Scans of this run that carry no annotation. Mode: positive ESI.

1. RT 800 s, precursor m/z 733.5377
Ion m/z = 99.068 107.961 132.062 137.130 151.127 184.076 204.149 244.162 278.910 294.860 382.890 506.869 530.895 589.547 590.562 591.564 595.494 598.952 729.895 730.572 731.574 733.542
Intensity = 0.07 0.09 0.08 0.08 0.07 0.44 0.08 0.08 0.07 0.09 0.07 0.09 0.07 0.24 0.16 0.16 0.09 0.08 0.07 0.12 0.09 1.00

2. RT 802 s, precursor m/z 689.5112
Ion m/z = 184.072 218.994 226.950 313.271 351.022 415.234 420.886 486.916 489.035 495.583 511.436 537.390 549.483 549.531 551.432 551.470 551.509 618.518 687.040 687.122 687.440 689.517
Intensity = 0.09 0.08 0.20 0.08 0.08 0.08 0.11 0.08 0.08 0.09 0.10 0.08 0.20 0.08 0.08 0.12 0.12 0.13 0.08 0.19 0.10 1.00

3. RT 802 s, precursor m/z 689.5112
Ion m/z = 113.106 135.001 150.131 164.011 185.081 217.099 226.947 328.060 549.487 550.530 551.329 551.456 551.501 618.508 656.912 685.425 686.341 686.444 687.438 687.586 687.890 689.521
Intensity = 0.12 0.11 0.22 0.11 0.15 0.11 0.23 0.15 0.39 0.16 0.11 0.11 0.17 0.13 0.14 0.11 0.12 0.15 0.12 0.11 0.12 1.00

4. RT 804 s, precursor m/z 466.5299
Ion m/z = 128.952 134.999 184.891 195.065 199.167 212.244 213.242 227.202 230.250 242.286 265.968 270.319 270.977 283.264 332.959 426.946 461.978 463.370 464.304 464.517 464.746 466.533
Intensity = 0.05 0.09 0.06 0.03 0.05 0.05 0.06 0.05 0.05 0.04 0.04 0.03 0.04 0.05 0.04 0.04 0.04 0.03 0.03 0.04 0.08 1.00

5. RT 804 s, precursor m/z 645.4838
Ion m/z = 134.999 158.963 173.079 240.031 265.965 267.213 311.931 314.999 336.930 342.196 376.847 423.950 481.258 557.872 574.865 580.433 598.280 630.610 642.412 643.424 643.570 645.493
Intensity = 0.08 0.09 0.10 0.09 0.10 0.09 0.09 0.10 0.10 0.09 0.09 0.11 0.09 0.10 0.09 0.09 0.10 0.08 0.09 0.17 0.12 1.00

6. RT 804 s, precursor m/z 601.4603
Ion m/z = 158.965 243.938 271.977 302.945 303.236 313.331 321.158 326.892 329.204 332.321 406.829 464.356 465.927 511.381 512.385 558.562 562.776 597.910 598.319 598.465 599.480 601.461
Intensity = 0.11 0.06 0.06 0.06 0.06 0.07 0.07 0.07 0.06 0.06 0.06 0.06 0.07 0.11 0.08 0.10 0.06 0.06 0.06 0.10 0.14 1.00

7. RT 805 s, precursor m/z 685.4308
Ion m/z = 150.128 158.959 184.074 200.949 281.158 302.904 316.234 320.185 336.890 453.238 522.937 616.565 617.509 618.498 618.579 628.299 643.596 671.108 683.222 683.444 683.526 685.435
Intensity = 0.10 0.05 0.06 0.03 0.03 0.03 0.03 0.04 0.03 0.03 0.03 0.06 0.07 0.03 0.03 0.03 0.03 0.03 0.04 0.03 0.03 1.00

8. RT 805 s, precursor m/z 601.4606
Ion m/z = 158.965 200.951 317.201 328.237 328.883 328.919 331.009 337.021 372.913 394.892 402.841 466.206 485.396 513.378 554.418 558.574 569.458 598.364 598.451 599.427 599.477 601.465
Intensity = 0.11 0.11 0.08 0.08 0.08 0.10 0.11 0.08 0.10 0.12 0.09 0.10 0.09 0.08 0.08 0.18 0.09 0.09 0.09 0.08 0.15 1.00

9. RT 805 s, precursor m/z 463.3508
Ion m/z = 107.970 135.000 176.064 200.954 226.948 242.280 262.961 294.091 313.800 349.841 419.218 422.190 422.320 423.365 425.344 440.809 460.323 460.380 461.341 463.352
Intensity = 0.16 0.24 0.15 0.11 0.15 0.14 0.11 0.09 0.09 0.13 0.09 0.07 0.10 0.10 0.07 0.13 0.10 0.06 0.35 1.00

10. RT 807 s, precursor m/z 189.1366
Ion m/z = 133.077 134.096 135.110 136.100 144.076 147.103 149.121 150.119 159.091 171.100 172.099 174.117 187.100 189.138
Intensity = 0.17 0.86 0.09 0.13 0.09 0.10 0.78 0.26 0.12 0.16 0.11 0.13 0.14 1.00

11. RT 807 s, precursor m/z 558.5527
Ion m/z = 128.954 135.000 216.922 226.946 233.087 265.274 270.980 285.923 289.001 317.126 320.225 321.212 352.887 353.929 354.900 378.847 420.886 486.792 488.872 524.832 556.461 558.560
Intensity = 0.16 0.16 0.38 0.31 0.19 0.14 0.26 0.15 0.17 0.17 0.17 0.15 0.20 0.15 0.15 0.16 0.23 0.16 0.16 0.20 0.18 1.00

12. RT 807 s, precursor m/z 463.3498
Ion m/z = 115.888 135.004 141.074 226.947 242.283 251.121 257.925 270.977 272.010 272.982 325.284 393.323 394.884 396.915 401.153 420.331 428.226 456.209 460.378 461.338 461.383 463.354
Intensity = 0.14 0.16 0.21 0.19 0.20 0.19 0.16 0.14 0.21 0.18 0.15 0.14 0.13 0.16 0.19 0.13 0.15 0.14 0.70 0.73 0.27 1.00

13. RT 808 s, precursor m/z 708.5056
Ion m/z = 105.108 120.964 184.074 294.945 336.926 364.175 382.874 387.162 439.203 441.208 471.874 495.268 496.268 515.906 551.322 552.338 607.386 663.445 664.458 687.149 706.419 708.515
Intensity = 0.14 0.12 0.14 0.12 0.13 0.12 0.13 0.14 0.25 0.15 0.14 0.64 0.35 0.12 1.00 0.16 0.14 0.57 0.33 0.13 0.13 0.55

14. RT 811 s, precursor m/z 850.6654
Ion m/z = 149.070 174.962 188.138 189.102 189.138 190.063 190.145 226.947 244.989 363.989 427.366 431.345 517.323 551.498 558.945 670.619 696.783 718.899 742.624 768.383 791.599 850.670
Intensity = 0.05 0.06 0.05 0.06 1.00 0.05 0.08 0.05 0.05 0.05 0.05 0.06 0.06 0.05 0.06 0.06 0.05 0.06 0.05 0.05 0.05 0.66

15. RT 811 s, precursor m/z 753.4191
Ion m/z = 175.135 190.920 200.956 218.921 219.071 244.984 447.852 456.303 461.286 568.518 570.546 590.549 619.514 672.578 685.434 686.433 687.424 710.482 749.449 750.527 750.653 751.514
Intensity = 0.14 0.10 0.10 0.12 0.10 0.10 0.11 0.13 0.11 0.11 0.14 0.19 0.12 0.11 1.00 0.56 0.11 0.13 0.12 0.19 0.11 0.15

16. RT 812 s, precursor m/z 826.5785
Ion m/z = 98.102 134.104 161.107 162.114 164.142 165.148 184.074 184.175 236.027 264.266 282.279 295.061 352.934 362.934 648.619 652.905 686.432 724.545 810.677 811.662 823.661 824.526
Intensity = 0.05 0.05 0.16 0.05 1.00 0.14 0.08 0.05 0.06 0.11 0.05 0.05 0.06 0.05 0.05 0.05 0.06 0.05 0.09 0.05 0.06 0.05

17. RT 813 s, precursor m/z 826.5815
Ion m/z = 135.105 161.106 162.124 164.142 165.147 200.952 264.267 648.631 685.441 762.484 810.680 811.687 824.524
Intensity = 0.05 0.12 0.05 1.00 0.08 0.07 0.13 0.07 0.05 0.05 0.07 0.06 0.06

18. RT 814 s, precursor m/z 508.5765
Ion m/z = 135.001 158.963 174.012 175.955 206.897 257.302 282.312 283.262 285.170 304.979 327.182 343.191 372.978 441.310 464.361 465.366 466.339 492.416 505.356 505.526 506.565 508.579
Intensity = 0.07 0.08 0.07 0.08 0.06 0.07 0.09 0.08 0.06 0.05 0.06 0.07 0.09 0.06 0.07 0.08 0.06 0.07 0.10 0.08 0.06 1.00

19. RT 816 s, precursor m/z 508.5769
Ion m/z = 135.004 140.080 200.948 216.923 218.918 251.231 270.318 381.326 395.932 399.290 425.204 441.159 442.306 442.892 463.335 465.362 491.529 505.423 505.468 506.260 506.596 508.581
Intensity = 0.09 0.06 0.07 0.05 0.05 0.05 0.09 0.05 0.08 0.06 0.06 0.06 0.07 0.08 0.07 0.05 0.07 0.07 0.07 0.06 0.09 1.00

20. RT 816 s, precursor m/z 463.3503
Ion m/z = 135.001 149.021 158.965 200.949 201.951 214.932 216.045 226.952 240.272 242.281 243.292 243.944 254.279 258.930 302.717 328.219 353.188 394.820 394.880 417.984 461.334 463.352
Intensity = 0.09 0.06 0.06 0.14 0.07 0.06 0.09 0.17 0.07 0.20 0.09 0.13 0.09 0.08 0.06 0.07 0.07 0.06 0.07 0.06 0.20 1.00

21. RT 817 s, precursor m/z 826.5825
Ion m/z = 121.093 135.103 161.106 162.123 164.143 165.146 184.078 190.929 200.943 218.003 252.265 253.277 264.267 265.267 282.281 648.623 685.428 686.439 690.655 810.678 811.687 812.706
Intensity = 0.05 0.06 0.12 0.05 1.00 0.19 0.06 0.05 0.05 0.06 0.08 0.06 0.20 0.05 0.09 0.11 0.06 0.06 0.05 0.13 0.06 0.05

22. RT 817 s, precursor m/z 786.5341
Ion m/z = 122.094 123.095 124.087 158.963 184.073 197.969 226.948 243.942 294.959 302.987 359.232 374.301 440.170 493.251 510.789 607.395 653.820 663.448 718.888 784.544 784.590 786.539
Intensity = 0.41 0.08 0.16 0.09 1.00 0.08 0.16 0.10 0.11 0.08 0.08 0.09 0.09 0.08 0.08 0.15 0.09 0.13 0.08 0.12 0.08 0.17

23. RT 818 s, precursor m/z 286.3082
Ion m/z = 150.133 201.965 219.101 242.846 268.301 270.103 273.140 284.289 286.309
Intensity = 0.13 0.18 0.20 0.15 0.16 0.17 0.07 0.25 1.00

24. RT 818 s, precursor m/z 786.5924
Ion m/z = 122.095 123.097 124.086 127.088 158.968 184.073 185.075 200.949 224.060 228.205 327.232 347.040 364.885 466.541 497.362 551.329 583.867 653.871 742.369 764.213 784.582 786.600
Intensity = 0.41 0.15 0.44 0.11 0.15 1.00 0.17 0.15 0.11 0.13 0.12 0.12 0.11 0.14 0.11 0.12 0.18 0.12 0.11 0.13 0.14 0.55

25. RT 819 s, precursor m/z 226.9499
Ion m/z = 90.979 128.142 142.125 143.961 158.967 167.181 183.085 184.206 184.981 194.104 208.161 212.128 225.141
Intensity = 0.56 0.28 0.54 0.54 1.00 0.48 0.47 0.47 0.35 0.28 0.32 0.50 0.41

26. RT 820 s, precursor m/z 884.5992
Ion m/z = 137.119 200.954 217.105 218.108 219.111 220.115 221.206 226.217 270.975 314.994 336.934 374.020 401.249 401.919 462.347 463.332 463.376 466.531 632.457 750.836 811.880 884.607
Intensity = 0.05 0.05 1.00 0.38 0.17 0.06 0.04 0.10 0.05 0.06 0.05 0.05 0.06 0.05 0.05 0.05 0.05 0.10 0.04 0.04 0.04 0.34

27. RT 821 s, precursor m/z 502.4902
Ion m/z = 150.129 153.094 170.970 175.011 226.951 229.958 270.977 309.990 339.327 362.930 403.341 419.282 459.319 460.303 461.331 462.341 463.355 464.356 499.343 500.296 500.520 502.496
Intensity = 0.05 0.06 0.07 0.06 0.08 0.05 0.05 0.05 0.06 0.06 0.06 0.06 0.10 0.06 0.22 0.06 0.19 0.06 0.05 0.05 0.12 1.00

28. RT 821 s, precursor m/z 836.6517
Ion m/z = 158.973 169.135 173.079 174.083 177.137 200.945 216.929 217.105 226.948 278.229 372.048 430.899 451.296 591.567 652.523 652.597 685.443 700.570 770.823 832.596 833.621 836.656
Intensity = 0.05 0.05 1.00 0.09 0.05 0.05 0.05 0.05 0.08 0.07 0.06 0.05 0.04 0.04 0.05 0.05 0.04 0.05 0.06 0.06 0.08 0.24

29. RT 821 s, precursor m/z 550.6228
Ion m/z = 149.091 183.120 219.204 226.953 230.934 283.288 296.341 298.350 311.232 323.338 344.848 346.873 352.892 354.899 377.183 547.309 548.478 548.520 548.579 548.692 548.776 550.629
Intensity = 0.08 0.06 0.07 0.13 0.07 0.11 0.08 0.08 0.06 0.06 0.09 0.08 0.09 0.08 0.07 0.06 0.07 0.17 0.14 0.07 0.10 1.00

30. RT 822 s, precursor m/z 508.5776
Ion m/z = 129.991 191.083 200.952 216.923 254.280 256.260 257.300 258.271 280.291 283.261 316.015 352.896 381.295 422.345 429.360 449.745 464.359 465.326 466.504 505.392 506.545 508.582
Intensity = 0.04 0.03 0.02 0.03 0.04 0.03 0.03 0.03 0.03 0.04 0.03 0.03 0.03 0.03 0.03 0.03 0.03 0.03 0.02 0.03 0.03 1.00

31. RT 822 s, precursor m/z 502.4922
Ion m/z = 129.985 158.970 173.008 184.886 201.197 226.953 227.958 280.264 352.892 399.242 433.987 459.324 460.321 461.336 462.349 463.352 464.356 499.366 500.338 500.376 500.521 502.494
Intensity = 0.04 0.05 0.04 0.04 0.04 0.04 0.04 0.04 0.04 0.04 0.05 0.06 0.07 0.13 0.09 0.23 0.12 0.04 0.04 0.05 0.06 1.00

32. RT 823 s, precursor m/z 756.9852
Ion m/z = 135.003 184.071 213.124 226.951 235.123 271.010 271.987 338.887 354.150 416.241 442.243 535.385 575.902 605.395 645.471 672.615 686.607 691.942 753.511 754.178 754.609 756.996
Intensity = 0.21 0.43 0.21 0.33 0.29 0.22 0.21 0.22 0.27 0.24 0.19 0.22 0.20 0.21 0.22 0.26 0.21 0.26 0.22 0.28 0.20 1.00

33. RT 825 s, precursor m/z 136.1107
Ion m/z = 93.067 106.064 107.066 117.060 119.071 120.081 121.088 122.093 134.097 136.112
Intensity = 0.03 0.12 0.03 0.02 0.03 0.23 0.47 0.05 0.13 1.00

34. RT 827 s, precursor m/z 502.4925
Ion m/z = 109.102 155.028 226.947 233.916 265.277 270.231 300.967 320.869 363.917 369.343 420.943 440.358 459.310 460.336 461.342 462.332 462.882 463.357 464.354 500.355 500.518 502.494
Intensity = 0.05 0.03 0.03 0.04 0.03 0.03 0.03 0.03 0.03 0.03 0.03 0.03 0.09 0.03 0.03 0.03 0.03 0.11 0.03 0.03 0.06 1.00

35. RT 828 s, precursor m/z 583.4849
Ion m/z = 135.001 135.103 150.133 226.952 230.200 252.264 264.267 281.268 282.281 296.856 326.225 328.248 362.943 378.975 380.943 520.507 527.457 536.578 581.374 581.407 581.604 583.490
Intensity = 0.10 0.09 0.15 0.23 0.10 0.10 0.17 0.10 0.11 0.16 0.11 0.11 0.14 0.10 0.10 0.13 0.10 0.11 0.11 0.13 0.11 1.00

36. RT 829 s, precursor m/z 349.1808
Ion m/z = 164.151 304.267 307.270 329.328 347.170 347.314 347.354 349.183
Intensity = 0.07 0.05 0.04 0.07 0.13 0.09 0.12 1.00

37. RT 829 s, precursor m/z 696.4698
Ion m/z = 151.128 158.968 162.996 173.074 185.883 186.125 226.949 275.164 311.299 351.724 371.220 380.228 419.345 420.891 435.302 497.358 560.501 561.502 562.496 694.400 694.462 694.699
Intensity = 0.11 0.08 0.10 0.09 0.09 0.11 0.14 0.09 0.10 0.10 0.09 0.09 0.08 0.08 0.09 0.09 1.00 0.24 0.11 0.09 0.10 0.09

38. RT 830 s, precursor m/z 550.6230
Ion m/z = 150.129 173.077 181.157 216.920 251.210 270.283 282.281 296.287 296.329 298.354 414.931 416.334 480.513 494.579 509.562 512.041 512.996 534.346 545.309 548.465 548.535 550.627
Intensity = 0.07 0.08 0.07 0.08 0.07 0.08 0.07 0.08 0.08 0.07 0.08 0.07 0.08 0.07 0.09 0.08 0.08 0.07 0.08 0.08 0.08 1.00

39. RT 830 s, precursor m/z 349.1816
Ion m/z = 280.162 283.000 291.089 306.284 307.260 310.219 347.178 347.218 349.185
Intensity = 0.06 0.05 0.06 0.07 0.03 0.06 0.17 0.05 1.00

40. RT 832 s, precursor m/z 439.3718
Ion m/z = 129.989 136.005 226.944 231.176 236.989 243.942 253.198 301.900 305.077 391.113 398.360 421.344 432.856 437.240 437.362 439.374
Intensity = 0.05 0.04 0.04 0.02 0.04 0.07 0.04 0.06 0.06 0.03 0.03 0.04 0.03 0.05 0.04 1.00

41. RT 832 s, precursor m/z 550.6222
Ion m/z = 105.068 135.004 149.131 150.974 206.909 218.916 243.951 264.270 266.290 281.152 282.964 298.352 409.411 449.392 492.554 494.553 508.551 542.918 547.328 548.524 548.608 550.629
Intensity = 0.05 0.04 0.04 0.04 0.05 0.04 0.04 0.04 0.05 0.04 0.04 0.08 0.05 0.05 0.05 0.04 0.05 0.05 0.04 0.04 0.04 1.00

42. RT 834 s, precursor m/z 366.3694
Ion m/z = 100.077 121.100 123.116 153.165 169.195 170.151 184.172 184.885 185.889 249.270 268.261 293.293 296.287 311.313 325.212 327.229 328.252 331.328 349.351 351.126 364.357 366.371
Intensity = 0.10 0.10 0.09 0.10 0.11 0.12 0.07 0.08 0.07 0.10 0.09 0.08 0.08 0.08 0.08 0.08 0.10 0.13 0.10 0.09 0.09 1.00

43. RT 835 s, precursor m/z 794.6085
Ion m/z = 133.988 150.133 158.963 226.948 240.195 247.241 283.921 287.258 309.122 330.991 343.228 365.148 433.286 463.353 473.895 633.543 655.944 726.979 748.967 791.539 792.561 794.611
Intensity = 0.14 0.14 0.15 0.24 0.13 0.12 0.11 0.12 0.11 0.11 0.13 0.12 0.12 0.11 0.13 0.12 0.12 0.13 0.12 0.13 0.31 1.00

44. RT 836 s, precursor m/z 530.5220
Ion m/z = 123.119 135.006 145.966 226.949 243.943 247.091 260.950 270.997 286.176 288.267 328.896 336.919 394.975 396.943 445.963 463.364 471.394 483.825 492.421 527.421 528.547 530.527
Intensity = 0.13 0.09 0.09 0.18 0.07 0.11 0.07 0.10 0.08 0.11 0.12 0.08 0.08 0.09 0.10 0.09 0.08 0.10 0.08 0.13 0.10 1.00

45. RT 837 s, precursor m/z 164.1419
Ion m/z = 93.068 95.070 106.070 118.068 120.076 121.081 122.092 130.069 132.078 134.095 135.104 135.135 147.090 148.111 149.074 149.119 150.122 162.110 162.129 164.143
Intensity = 0.02 0.02 0.03 0.03 0.03 0.05 0.04 0.02 0.03 0.25 0.38 0.02 0.02 0.10 0.02 0.14 0.06 0.04 0.07 1.00

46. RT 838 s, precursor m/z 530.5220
Ion m/z = 135.002 189.995 190.926 200.148 201.129 217.108 226.949 228.238 242.917 280.138 294.942 313.082 324.914 375.943 394.880 463.361 523.602 527.409 527.443 528.443 528.553 530.525
Intensity = 0.09 0.09 0.08 0.11 0.10 0.12 0.31 0.14 0.12 0.08 0.08 0.09 0.08 0.08 0.09 0.08 0.10 0.10 0.23 0.14 0.08 1.00

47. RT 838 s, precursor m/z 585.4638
Ion m/z = 158.960 200.954 226.949 244.973 259.250 270.980 282.953 284.300 330.191 362.926 379.906 380.965 397.292 405.870 439.235 462.389 553.537 583.316 583.450 583.493 583.881 585.470
Intensity = 0.13 0.10 0.17 0.14 0.11 0.14 0.11 0.12 0.10 0.11 0.11 0.10 0.12 0.09 0.10 0.11 0.12 0.10 0.11 0.22 0.13 1.00

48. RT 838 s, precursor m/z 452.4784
Ion m/z = 129.987 139.114 158.964 210.219 213.094 216.923 228.229 232.895 256.263 266.296 270.279 297.147 312.325 324.315 328.374 343.309 383.007 383.295 413.273 431.445 450.347 452.482
Intensity = 0.06 0.07 0.09 0.08 0.11 0.06 0.14 0.09 0.06 0.10 0.04 0.05 0.06 0.11 0.05 0.04 0.05 0.08 0.07 0.09 0.09 1.00

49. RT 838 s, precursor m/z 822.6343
Ion m/z = 135.001 150.125 151.108 164.138 184.072 217.090 221.233 226.949 252.270 264.266 265.975 345.196 370.235 383.198 621.895 641.568 693.854 733.384 739.703 785.502 808.651 822.637
Intensity = 0.08 0.10 0.09 0.08 0.10 0.07 0.08 0.15 0.09 0.10 0.07 0.08 0.10 0.08 0.11 0.07 0.07 0.09 0.07 0.07 0.09 1.00

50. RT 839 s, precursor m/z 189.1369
Ion m/z = 101.963 118.081 121.086 133.077 134.095 135.099 136.107 136.144 146.098 148.109 149.119 150.124 151.122 151.958 160.091 160.109 161.105 172.117 174.120 181.106 187.122 189.138
Intensity = 0.06 0.08 0.08 0.08 0.59 0.11 0.09 0.04 0.05 0.08 0.98 0.06 0.07 0.07 0.06 0.08 0.05 0.07 0.08 0.07 0.09 1.00

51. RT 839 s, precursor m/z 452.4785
Ion m/z = 144.137 174.911 228.231 229.231 247.135 255.289 255.931 256.259 256.942 311.288 314.993 385.082 411.983 419.813 422.112 424.179 431.345 433.402 449.326 450.318 452.483
Intensity = 0.09 0.08 0.14 0.08 0.07 0.08 0.05 0.19 0.08 0.12 0.09 0.06 0.10 0.04 0.04 0.09 0.06 0.08 0.08 0.07 1.00

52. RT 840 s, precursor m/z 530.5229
Ion m/z = 135.001 158.964 226.947 227.958 243.168 258.907 260.935 262.178 336.951 373.385 378.332 391.905 405.025 463.349 464.368 489.329 491.348 512.445 527.429 528.446 528.552 530.526
Intensity = 0.04 0.03 0.02 0.06 0.03 0.03 0.03 0.02 0.02 0.04 0.02 0.04 0.03 0.03 0.02 0.03 0.03 0.03 0.03 0.06 0.08 1.00

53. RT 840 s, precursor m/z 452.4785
Ion m/z = 102.090 114.095 125.094 139.104 173.076 212.160 214.089 228.232 247.128 256.260 259.010 284.295 317.027 381.306 385.187 412.222 412.986 449.341 450.316 450.358 450.416 452.482
Intensity = 0.07 0.07 0.04 0.05 0.06 0.12 0.06 0.13 0.09 0.08 0.05 0.08 0.06 0.09 0.06 0.06 0.07 0.05 0.06 0.06 0.05 1.00

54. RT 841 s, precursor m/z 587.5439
Ion m/z = 129.985 135.001 137.121 150.125 173.071 212.238 256.212 272.108 303.188 317.222 380.957 381.866 386.164 450.847 450.991 452.844 518.423 543.474 584.606 585.466 585.532 587.542
Intensity = 0.10 0.21 0.12 0.19 0.09 0.11 0.13 0.17 0.14 0.11 0.17 0.10 0.10 0.13 0.11 0.10 0.09 0.10 0.17 0.46 0.12 1.00

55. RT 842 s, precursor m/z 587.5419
Ion m/z = 111.113 150.126 175.145 177.169 184.986 185.129 268.966 298.184 309.237 343.235 432.884 450.978 489.391 511.386 516.326 524.458 531.555 546.419 584.336 585.394 585.470 587.548
Intensity = 0.08 0.15 0.08 0.08 0.07 0.07 0.09 0.08 0.06 0.09 0.08 0.09 0.08 0.08 0.08 0.06 0.08 0.15 0.09 0.10 0.28 1.00

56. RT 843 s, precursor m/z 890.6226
Ion m/z = 150.973 175.035 226.952 276.214 294.935 333.163 352.899 409.869 483.312 485.375 495.818 649.521 739.438 821.674 822.641 823.642 824.645 826.822 886.779 888.589 888.697 888.761
Intensity = 0.14 0.12 0.63 0.14 0.12 0.15 0.14 0.13 0.12 0.12 0.14 0.12 0.11 0.13 1.00 0.78 0.34 0.12 0.13 0.15 0.18 0.13

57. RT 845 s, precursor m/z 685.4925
Ion m/z = 134.997 137.139 150.127 151.125 226.949 244.981 252.264 287.163 313.268 313.888 335.259 359.220 466.911 550.833 615.476 617.509 618.522 619.516 640.570 646.507 683.429 683.617
Intensity = 0.13 0.13 0.13 0.13 0.13 0.14 0.14 0.14 0.12 0.13 0.13 0.13 0.14 0.11 0.14 1.00 0.18 0.17 0.11 0.14 0.20 0.11

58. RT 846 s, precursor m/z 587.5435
Ion m/z = 123.112 135.008 151.135 226.954 283.161 284.290 324.251 336.919 352.896 362.919 380.969 450.911 462.342 478.886 516.196 529.411 551.881 584.473 584.521 585.379 585.473 587.546
Intensity = 0.04 0.03 0.04 0.03 0.03 0.03 0.04 0.03 0.04 0.04 0.03 0.03 0.04 0.04 0.05 0.03 0.03 0.05 0.03 0.04 0.14 1.00

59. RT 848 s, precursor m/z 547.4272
Ion m/z = 98.104 111.094 123.110 147.113 171.058 218.915 256.256 261.148 298.349 303.989 310.165 410.871 417.952 426.022 464.515 508.544 509.544 545.220 545.372 545.505 545.571 547.431
Intensity = 0.40 0.36 0.32 0.33 0.27 0.27 0.34 0.27 0.28 0.30 0.32 0.32 0.30 0.36 0.29 1.00 0.67 0.30 0.69 0.82 0.36 0.46

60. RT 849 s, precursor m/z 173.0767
Ion m/z = 104.048 135.103 158.973 159.086 160.107 173.078
Intensity = 0.06 0.06 0.08 0.10 0.07 1.00

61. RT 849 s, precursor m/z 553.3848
Ion m/z = 129.992 132.990 150.131 256.268 268.297 298.347 299.348 313.178 314.180 315.181 421.920 473.003 492.548 494.555 508.547 509.555 510.557 534.520 550.627 551.363 551.634 553.390
Intensity = 0.06 0.08 0.06 0.07 0.07 0.06 0.06 0.24 0.07 0.06 0.06 0.07 0.07 0.06 0.18 0.14 0.10 0.07 0.58 0.13 0.46 1.00

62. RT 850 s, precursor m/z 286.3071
Ion m/z = 113.132 135.001 216.923 241.050 268.301 273.170 284.301 286.311
Intensity = 0.15 0.14 0.11 0.09 0.10 0.13 0.10 1.00

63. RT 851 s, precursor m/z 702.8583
Ion m/z = 105.069 150.125 158.964 172.117 173.076 192.138 226.950 236.906 267.219 273.219 285.221 295.253 301.213 329.996 335.215 360.209 430.918 445.266 498.899 554.428 657.944 699.549
Intensity = 0.40 0.35 0.82 0.33 0.37 0.35 1.00 0.41 0.36 0.47 0.34 0.43 0.53 0.34 0.33 0.33 0.50 0.38 0.36 0.37 0.38 0.34

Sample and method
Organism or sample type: Actinomyces bovis
Acquired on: maXis
Sample: material: biofilm extract
Data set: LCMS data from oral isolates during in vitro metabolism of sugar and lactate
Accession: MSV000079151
